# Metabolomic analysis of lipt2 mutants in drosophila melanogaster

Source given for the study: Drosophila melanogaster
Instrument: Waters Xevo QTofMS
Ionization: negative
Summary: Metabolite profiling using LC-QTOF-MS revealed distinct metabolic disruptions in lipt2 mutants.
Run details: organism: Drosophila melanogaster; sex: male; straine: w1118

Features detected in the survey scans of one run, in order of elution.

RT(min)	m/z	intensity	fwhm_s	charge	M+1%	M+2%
9.56	142.019	2.1e1	10	-	-	-
9.56	199.808	8.1e0	8	-	-	-
9.57	159.996	4.1e0	7	-	-	-
9.57	197.032	2.7e0	6	-	-	-
9.59	197.809	2.2e1	10	-	-	-
9.59	91.004	5.1e0	10	-	-	-
9.60	145.016	2.4e1	6	-	-	-
9.60	118.929	1.8e1	4	-	-	-
9.60	224.982	6.1e0	6	-	-	-
9.60	178.939	2.0e0	8	-	-	-
9.62	102.960	1.4e1	3	-	-	-
9.63	110.899	1.7e1	17	-	-	-
9.63	233.028	1.4e1	3	-	-	-
9.63	198.074	3.0e0	5	-	-	-
9.64	181.069	2.5e1	24	-	-	-
9.64	118.972	7.1e0	6	-	-	-
9.64	124.053	5.9e0	6	-	-	-
9.64	101.028	5.1e0	11	-	-	-
9.66	173.087	1.2e1	12	-	-	-
9.66	192.103	6.1e0	6	-	-	-
9.66	112.897	6.1e0	6	-	-	-
9.66	192.961	4.7e0	11	-	-	-
9.67	133.021	2.3e0	6	-	-	-
9.68	184.058	1.0e1	4	-	-	-
9.68	201.093	4.1e0	4	-	-	-
9.68	179.067	3.0e0	6	-	-	-
9.69	116.973	2.4e1	39	-	-	-
9.69	169.053	1.9e1	5	-	-	-
9.70	134.945	1.6e1	38	-	-	-
9.70	102.958	1.2e1	6	-	-	-
9.70	189.067	8.1e0	7	-	-	-
9.70	379.038	8.1e0	4	-	-	-
9.70	182.835	3.0e0	9	-	-	-
9.71	87.010	1.0e1	6	-	-	-
9.71	352.946	5.4e0	10	-	-	-
9.71	142.818	2.0e0	6	-	-	-
9.73	89.025	1.7e1	22	-	-	-
9.73	85.029	4.1e0	11	-	-	-
9.74	175.063	2.1e1	9	-	-	-
9.74	100.933	1.7e1	6	-	-	-
